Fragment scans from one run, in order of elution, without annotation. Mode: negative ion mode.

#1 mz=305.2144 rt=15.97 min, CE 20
>60%: 59.014
25-60%: 141.016 305.215
5-25%: 79.956
<5%: 64.972 85.025 151.091

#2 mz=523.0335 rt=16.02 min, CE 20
>60%: 141.015
25-60%: 59.013 112.986 223.018
5-25%: 195.025 202.051 223.053 235.018 265.005 319.017 319.230 358.958 359.008 507.496

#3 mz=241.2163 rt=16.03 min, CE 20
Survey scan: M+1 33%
>60%: 116.969 164.004 188.109 216.164 225.025 241.217
25-60%: 56.040 100.932

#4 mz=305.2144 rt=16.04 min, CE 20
>60%: 59.014
25-60%: 141.016
5-25%: 79.957 305.214

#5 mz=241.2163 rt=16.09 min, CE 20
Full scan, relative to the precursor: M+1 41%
>60%: 100.934 241.216
25-60%: 59.014 151.005 155.926 210.046 225.024 225.150 227.120
5-25%: 90.024 103.138 236.148

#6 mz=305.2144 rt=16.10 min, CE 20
>60%: 59.014
25-60%: 141.016
5-25%: 79.957 305.216
<5%: 155.839

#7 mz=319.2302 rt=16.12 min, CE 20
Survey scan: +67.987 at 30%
>60%: 319.230
5-25%: 59.016 64.074 101.001 141.014 183.001 276.066 277.323
<5%: 89.871 112.901 134.997 184.032 200.872 271.910

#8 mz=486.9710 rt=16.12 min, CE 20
>60%: 116.972
25-60%: 59.014 158.960 240.962
5-25%: 71.009 100.931 125.141 130.941 130.966 156.139 223.017 237.137 241.848 260.874

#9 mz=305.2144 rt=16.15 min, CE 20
>60%: 59.014
25-60%: 141.016
5-25%: 305.214
<5%: 80.964

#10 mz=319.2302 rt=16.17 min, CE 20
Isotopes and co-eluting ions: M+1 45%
>60%: 319.230
25-60%: 79.955 83.012
5-25%: 59.013 97.902 100.993 141.018 155.848 163.990 192.924 239.304
<5%: 259.115

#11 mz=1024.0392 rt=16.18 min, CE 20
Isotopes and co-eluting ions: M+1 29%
>60%: 102.974 469.945
25-60%: 41.997 110.973 111.004 151.019 379.935 581.963 603.959 719.639 827.987
5-25%: 505.460 693.965 916.880

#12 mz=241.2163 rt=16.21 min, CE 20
>60%: 59.014
25-60%: 58.006 116.972
5-25%: 41.997 80.115 83.050 83.945 125.960 134.061 139.836 150.869 213.861 214.044 230.823

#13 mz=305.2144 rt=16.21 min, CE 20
>60%: 59.014
25-60%: 141.017 305.216
5-25%: 79.957
<5%: 64.970 101.003 142.019 262.183

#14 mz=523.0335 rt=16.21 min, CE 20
>60%: 141.017
25-60%: 112.987 223.018 261.965 277.002 277.029 305.002 319.013 411.380 463.302
5-25%: 113.023 312.278 428.692 462.339

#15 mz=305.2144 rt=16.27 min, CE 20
>60%: 59.014
25-60%: 141.016 305.215
<5%: 59.050 79.955 99.009 121.837

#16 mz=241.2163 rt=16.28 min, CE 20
>60%: 59.013 210.152
25-60%: 64.965 100.933
5-25%: 123.874 191.822

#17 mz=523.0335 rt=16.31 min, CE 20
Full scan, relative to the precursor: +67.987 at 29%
>60%: 141.017
25-60%: 305.001
5-25%: 116.962 193.843 223.017 263.006 265.004 277.183 318.201 319.014 359.031 372.407 436.113 463.310

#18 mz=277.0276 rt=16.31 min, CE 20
>60%: 59.014 79.957
25-60%: 113.023 141.016
5-25%: 57.049 77.038 80.967 118.009 119.038 126.964 177.015 205.161 233.156

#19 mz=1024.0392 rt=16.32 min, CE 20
>60%: 102.975 603.959
25-60%: 581.957
5-25%: 141.016 223.018 245.919 393.382 469.947 552.790 558.686 602.076 603.912 693.980 814.984

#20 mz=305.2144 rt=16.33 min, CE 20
>60%: 59.014
25-60%: 141.017
5-25%: 79.957 305.215
<5%: 142.021

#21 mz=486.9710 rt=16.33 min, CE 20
>60%: 116.972 183.003
25-60%: 59.014 122.113 141.014 158.960 196.104 240.962 390.967
5-25%: 146.816 190.148 277.075 322.935 322.972

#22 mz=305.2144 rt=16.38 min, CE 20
>60%: 59.014
25-60%: 141.017
5-25%: 79.957 305.215
<5%: 60.018 84.009 101.003 141.051 247.846

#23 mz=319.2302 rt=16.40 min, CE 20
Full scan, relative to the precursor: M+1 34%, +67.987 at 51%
>60%: 319.230
25-60%: 141.015
5-25%: 59.013 79.957 80.047 101.002 113.020 174.964 183.006 193.165 227.095 246.093 265.145 287.143

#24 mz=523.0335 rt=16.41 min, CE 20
>60%: 141.016
25-60%: 59.013 113.020 223.020 277.028
5-25%: 194.991 195.026 240.003 277.063 277.184 316.337 319.013 328.920 358.918

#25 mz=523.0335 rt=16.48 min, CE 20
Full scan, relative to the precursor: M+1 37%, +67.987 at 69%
>60%: 112.987 141.016 183.003 223.017
25-60%: 59.015 113.020 277.009 277.184 305.019 316.990 319.014 319.050
5-25%: 237.051 359.027

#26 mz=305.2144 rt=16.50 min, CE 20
>60%: 59.014
25-60%: 141.017 305.215
5-25%: 79.957
<5%: 60.016 101.003 142.110 261.225

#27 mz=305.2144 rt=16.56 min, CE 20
>60%: 59.014
25-60%: 141.017 305.215
5-25%: 79.955
<5%: 85.026 108.942 141.051

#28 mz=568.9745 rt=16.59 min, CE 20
>60%: 322.965
25-60%: 141.015
5-25%: 59.013 76.956 114.993 116.972 143.988 183.100 184.990 231.250 240.935 241.068 351.009 405.200

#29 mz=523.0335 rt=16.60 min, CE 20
>60%: 141.017
25-60%: 59.012 183.006 277.028 395.135
5-25%: 195.027 196.006 223.018 223.054 235.220 277.064 277.184 388.285 423.792

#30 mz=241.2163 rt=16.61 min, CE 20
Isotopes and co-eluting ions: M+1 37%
>60%: 241.215
25-60%: 83.047 112.868 169.157 197.034
5-25%: 59.013 79.055 111.081 151.058 186.237 225.149 239.242

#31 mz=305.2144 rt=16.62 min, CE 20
>60%: 59.014
25-60%: 141.017 305.215
5-25%: 79.958
<5%: 63.960 80.964 252.804

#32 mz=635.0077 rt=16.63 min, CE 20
>60%: 306.994
25-60%: 99.008 140.091 141.019 388.996 431.017
5-25%: 116.973 183.006 260.190 265.004 265.774 280.952 347.007 562.603

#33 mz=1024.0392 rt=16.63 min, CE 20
>60%: 102.975 469.936 603.957
25-60%: 146.964 160.921 245.917 379.937 490.328 585.185 693.920 941.252
5-25%: 693.974 827.982 918.480

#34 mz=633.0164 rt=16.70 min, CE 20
>60%: 141.016 305.023 347.010
25-60%: 126.003 304.999 347.044 355.017 387.003 387.026 469.005
5-25%: 101.003 145.046 187.854 387.211

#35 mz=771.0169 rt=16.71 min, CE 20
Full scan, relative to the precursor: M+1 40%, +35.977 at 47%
>60%: 525.009
25-60%: 116.973 223.018 306.997 443.008 572.662 607.006
5-25%: 241.304 282.895 361.003 508.977 524.896 526.017 566.981

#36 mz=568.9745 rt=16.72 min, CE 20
>60%: 116.973 240.963 322.970
25-60%: 59.013 141.014
5-25%: 143.989 224.024 225.996 267.954 284.059 365.267 367.927 476.240 486.971

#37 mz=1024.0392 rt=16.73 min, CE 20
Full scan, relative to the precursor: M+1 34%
>60%: 102.974 581.958 603.956 693.972
25-60%: 59.051 116.973 121.946 143.992 379.929 469.945 844.946
5-25%: 357.927 706.997 935.599

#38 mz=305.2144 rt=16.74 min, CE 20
>60%: 59.014
25-60%: 141.016 305.215
5-25%: 79.957
<5%: 101.003

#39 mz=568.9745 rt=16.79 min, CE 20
>60%: 116.972 141.018 322.966
25-60%: 240.962 283.024 306.921 506.997
5-25%: 158.957 174.032 199.977 225.991 268.979 385.019 406.306

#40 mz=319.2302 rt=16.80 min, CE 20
>60%: 319.230
25-60%: 59.013 83.009 83.049 101.003 141.014 220.162
5-25%: 52.962 80.964 98.129 140.911 176.049 245.978 248.180

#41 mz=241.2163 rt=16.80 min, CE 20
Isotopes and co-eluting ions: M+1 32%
>60%: 241.216
25-60%: 59.015
5-25%: 47.967 81.073 115.075 139.114 175.875 181.060 181.075 197.190 214.120 225.146
<5%: 100.874 156.095

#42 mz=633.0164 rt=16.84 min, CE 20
>60%: 141.018 265.010 305.022 469.005
25-60%: 140.063 183.005 223.020 304.996 347.008 387.027 392.880 468.947
5-25%: 232.897 412.988

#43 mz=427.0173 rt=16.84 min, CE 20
>60%: 141.016
5-25%: 48.013 83.050 99.005 141.055 142.022 181.009 195.851 223.020 223.054 238.214 263.931 274.884 380.172

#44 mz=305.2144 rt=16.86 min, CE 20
>60%: 59.014
25-60%: 141.017
5-25%: 305.214
<5%: 101.001

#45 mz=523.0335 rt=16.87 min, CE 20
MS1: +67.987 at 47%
>60%: 141.016
25-60%: 223.019
5-25%: 72.995 127.957 142.020 183.002 234.991 241.217 277.028 277.063 277.179 291.024 351.758 474.460

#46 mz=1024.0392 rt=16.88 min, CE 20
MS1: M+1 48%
>60%: 102.976
25-60%: 93.097 469.947 603.960 693.968
5-25%: 116.973 117.971 395.937 404.892 471.139 581.962 805.991 920.166 1021.720

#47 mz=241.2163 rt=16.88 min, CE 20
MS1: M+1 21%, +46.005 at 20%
>60%: 241.216
25-60%: 59.013 177.089
5-25%: 58.966 74.015 76.956 155.983 177.111 177.830 234.171

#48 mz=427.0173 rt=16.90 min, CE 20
>60%: 141.017
5-25%: 60.019 70.029 98.070 131.176 159.944 183.001 184.013 256.898 262.989 278.186 399.297
<5%: 217.051 239.202

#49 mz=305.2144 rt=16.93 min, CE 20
>60%: 59.014
25-60%: 141.016
5-25%: 79.957 305.214
<5%: 64.968 101.003

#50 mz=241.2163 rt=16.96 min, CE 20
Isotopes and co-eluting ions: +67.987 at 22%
>60%: 59.014
25-60%: 48.974 51.048 76.959 176.997
5-25%: 91.079 139.821 195.165 197.152 199.054 199.167 208.227 211.813 219.900

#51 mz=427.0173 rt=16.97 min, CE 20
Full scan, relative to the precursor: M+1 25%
>60%: 141.017
5-25%: 68.996 99.006 181.009 183.009 291.908 361.272 374.448 407.007 409.218 411.499
<5%: 75.011 263.011 363.084

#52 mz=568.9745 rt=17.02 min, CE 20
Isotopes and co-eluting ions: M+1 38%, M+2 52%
>60%: 240.962 322.967
5-25%: 116.971 118.966 158.961 240.984 241.967 307.025 322.398 332.181 365.027 365.054 393.478 508.702

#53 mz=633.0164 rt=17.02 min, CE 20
>60%: 141.018 223.018 265.008 304.999 347.012
25-60%: 183.006 263.018 387.004
5-25%: 195.059 219.189 371.027 387.217 388.017 618.030

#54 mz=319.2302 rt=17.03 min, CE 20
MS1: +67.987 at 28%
>60%: 319.232
5-25%: 59.013 76.956 113.019 141.015 155.012 260.044 273.852 278.116 278.178
<5%: 79.957 122.977 127.968 275.261

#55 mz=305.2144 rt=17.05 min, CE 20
>60%: 59.014
25-60%: 141.016 305.214
5-25%: 79.957
<5%: 50.976 61.990 101.000

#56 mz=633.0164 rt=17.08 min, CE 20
>60%: 141.015 347.010
25-60%: 223.020 305.003 305.018 386.999
5-25%: 112.983 263.011 345.007 387.027 444.043 463.309 469.040 550.983

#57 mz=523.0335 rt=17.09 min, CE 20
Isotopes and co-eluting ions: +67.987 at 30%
>60%: 141.018
5-25%: 59.015 61.988 95.972 112.982 181.009 196.815 206.965 277.026 299.262 304.998 319.012 462.331 512.834

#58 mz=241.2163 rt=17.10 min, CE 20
>60%: 59.013 241.216
25-60%: 74.990 81.020 83.050
5-25%: 108.898 167.858 171.019 177.094

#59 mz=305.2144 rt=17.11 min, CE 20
>60%: 59.014
25-60%: 141.017
5-25%: 79.957 305.214
<5%: 83.012 108.942 120.082 285.044

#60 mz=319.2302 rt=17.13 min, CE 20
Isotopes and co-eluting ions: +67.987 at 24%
>60%: 319.231
5-25%: 50.008 59.013 79.955 121.990 141.017 156.952 308.110
<5%: 78.051 128.993 145.879

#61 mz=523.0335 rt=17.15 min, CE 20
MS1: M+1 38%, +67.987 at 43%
>60%: 141.018
25-60%: 112.986 277.005
5-25%: 59.013 78.882 142.019 225.072 232.155 265.004 305.001 309.007 319.014 358.912 359.142

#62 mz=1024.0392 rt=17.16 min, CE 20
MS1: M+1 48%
>60%: 102.975
25-60%: 379.930 469.946
5-25%: 61.987 141.014 357.058 357.931 447.265 603.956 762.947 778.886 827.990 942.255 978.882

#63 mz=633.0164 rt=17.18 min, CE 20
>60%: 141.015 223.019 305.025 347.011
25-60%: 59.008 112.983 183.001 213.149 265.009 304.998
5-25%: 227.199 387.060 469.004 606.074

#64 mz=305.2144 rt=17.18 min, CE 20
>60%: 59.014
25-60%: 141.016 305.214
<5%: 79.956 80.964 134.034 142.018

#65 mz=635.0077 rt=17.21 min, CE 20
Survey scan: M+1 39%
>60%: 347.011
25-60%: 306.995 389.000 470.999
5-25%: 61.986 116.971 141.019 143.992 307.945 308.030 407.750 417.207 429.008 599.343

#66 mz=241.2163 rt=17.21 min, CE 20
>60%: 59.013 100.930 241.218
25-60%: 165.087
5-25%: 56.072 196.147 220.164

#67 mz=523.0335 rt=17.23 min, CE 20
>60%: 141.016
25-60%: 59.014
5-25%: 103.035 112.982 181.009 183.006 191.085 223.018 277.026 277.184 305.224 345.032 359.168 470.177

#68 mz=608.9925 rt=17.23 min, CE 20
>60%: 265.007 319.014
25-60%: 59.014 115.039 270.109 347.010 347.081 371.817 423.344
5-25%: 237.014 348.014 363.252 452.741 512.573

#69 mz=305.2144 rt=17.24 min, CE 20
>60%: 59.014
25-60%: 141.015
5-25%: 79.957 101.003 305.214

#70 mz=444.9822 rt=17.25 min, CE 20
>60%: 116.973
25-60%: 141.015
5-25%: 61.989 83.050 183.007 256.904 280.900 281.010 325.182 329.374 358.786 363.250 432.239
<5%: 404.878

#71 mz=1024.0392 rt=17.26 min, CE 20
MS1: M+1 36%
>60%: 102.976 603.955
25-60%: 141.015 403.118 469.937 693.978 916.418
5-25%: 66.997 144.995 459.323 712.555 721.391 910.139 1003.504

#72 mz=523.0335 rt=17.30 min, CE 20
>60%: 59.013 141.015 277.028
25-60%: 183.003 220.999 223.013 234.921 237.001 277.179 332.288 358.972 405.284 449.184 517.692

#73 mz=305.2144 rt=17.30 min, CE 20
>60%: 59.014
25-60%: 141.016
5-25%: 79.957 305.214
<5%: 83.010 101.002

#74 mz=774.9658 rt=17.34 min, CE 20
>60%: 364.953 528.957 610.962 715.588
25-60%: 59.013 98.935 141.018 146.967 204.131 282.954 322.967 446.956 471.008 611.270

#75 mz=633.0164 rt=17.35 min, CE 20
>60%: 141.016
25-60%: 59.013 305.021 347.013 347.044
5-25%: 112.985 157.070 223.014 230.812 265.007 306.992 387.001 387.026 449.997

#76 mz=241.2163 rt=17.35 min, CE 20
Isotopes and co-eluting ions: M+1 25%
>60%: 157.048 241.218
25-60%: 59.013 71.050 85.064 101.934 114.101
5-25%: 61.986 77.054 99.026 107.013 144.161 150.157 197.988

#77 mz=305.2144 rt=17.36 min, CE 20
>60%: 59.014
25-60%: 141.016 305.215
5-25%: 79.958
<5%: 57.977 60.016

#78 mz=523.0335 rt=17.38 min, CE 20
>60%: 141.017
25-60%: 59.013 189.041 277.027
5-25%: 157.039 240.936 244.995 277.003 305.019 312.044 319.051 382.104 388.271 417.186

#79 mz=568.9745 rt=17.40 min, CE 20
>60%: 322.966
5-25%: 116.970 124.068 141.018 156.926 198.966 201.079 240.957 265.003 266.012 282.949 306.995 365.286 442.815

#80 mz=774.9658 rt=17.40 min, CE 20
>60%: 528.960
25-60%: 59.013 141.014 266.920 353.214 364.954 446.957 715.581
5-25%: 116.969 223.018 347.008 483.052 617.398 692.968

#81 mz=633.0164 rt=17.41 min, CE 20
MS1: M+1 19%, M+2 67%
>60%: 141.016 347.010
25-60%: 59.013 223.018 265.010 304.995 305.021
5-25%: 183.002 342.912 364.954 458.096 523.210 526.295 551.531

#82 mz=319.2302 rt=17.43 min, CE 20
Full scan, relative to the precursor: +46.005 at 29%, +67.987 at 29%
>60%: 319.231
5-25%: 41.997 59.014 60.983 79.955 87.963 101.002 137.133 141.018 154.943 251.750 260.750 286.984 314.733

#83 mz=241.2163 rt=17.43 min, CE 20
>60%: 59.013 136.053
25-60%: 92.996 117.071 158.038 241.218
5-25%: 52.955 123.928 136.974

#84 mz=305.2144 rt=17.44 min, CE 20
>60%: 59.014
25-60%: 141.017 305.214
<5%: 79.957 141.056

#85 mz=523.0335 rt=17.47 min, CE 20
>60%: 141.016
5-25%: 59.013 61.989 158.974 181.795 183.009 195.025 223.023 277.005 277.184 319.020 381.169 464.285 498.388

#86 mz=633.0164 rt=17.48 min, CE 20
>60%: 141.015 347.009
25-60%: 223.020 265.004
5-25%: 59.013 183.006 243.201 272.925 279.004 304.934 305.006 363.667 386.937 387.000

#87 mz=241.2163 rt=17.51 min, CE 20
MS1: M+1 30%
>60%: 59.014 241.215
25-60%: 100.931 167.903 179.102 223.132
5-25%: 98.118 112.952 129.993 181.159 211.075
<5%: 168.043

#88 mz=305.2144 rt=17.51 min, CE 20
>60%: 59.014
25-60%: 141.016 305.214
<5%: 159.075 242.280 285.044

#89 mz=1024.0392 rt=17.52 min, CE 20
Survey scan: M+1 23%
>60%: 603.961
25-60%: 102.975 103.001 357.928 379.935 469.938 693.974
5-25%: 61.989 103.040 143.988 309.166 581.950 909.886 958.021

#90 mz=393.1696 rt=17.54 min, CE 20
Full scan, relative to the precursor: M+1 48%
>60%: 311.168
25-60%: 213.034
5-25%: 72.994 82.917 87.033 123.082 146.043 212.944 285.913 300.834 311.130 311.296 324.117
<5%: 70.971

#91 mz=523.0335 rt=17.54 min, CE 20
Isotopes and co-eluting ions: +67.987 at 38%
>60%: 141.015
25-60%: 59.012 112.985 184.051 223.019 277.027 277.182 319.018
5-25%: 150.996 183.001 255.232 269.247 358.997 463.288

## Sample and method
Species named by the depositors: Mesocricetus auratus
Acquired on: Agilent 6545 QTOF
Preparation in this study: Right brain hemisphere snap-frozen, lipids extracted at CEMBIO; reversed-phase UHPLC (Poroshell 120 EC-C18) with Agilent 6545 QTOF-MS, positive and negative ESI, iterative MS/MS.
Study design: Untargeted lipidomics of Syrian hamster brain across hibernation stages: torpor, arousal and euthermic control. The study uses iterative MS/MS to annotate brain lipids and re-identify a methylated lysophosphatidic acid that increases in torpor.
This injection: chromatography: Reversed phase; Agilent InfinityLab Poroshell 120 EC-C18 (100 x 3mm,2.7um); material: Brain
Project: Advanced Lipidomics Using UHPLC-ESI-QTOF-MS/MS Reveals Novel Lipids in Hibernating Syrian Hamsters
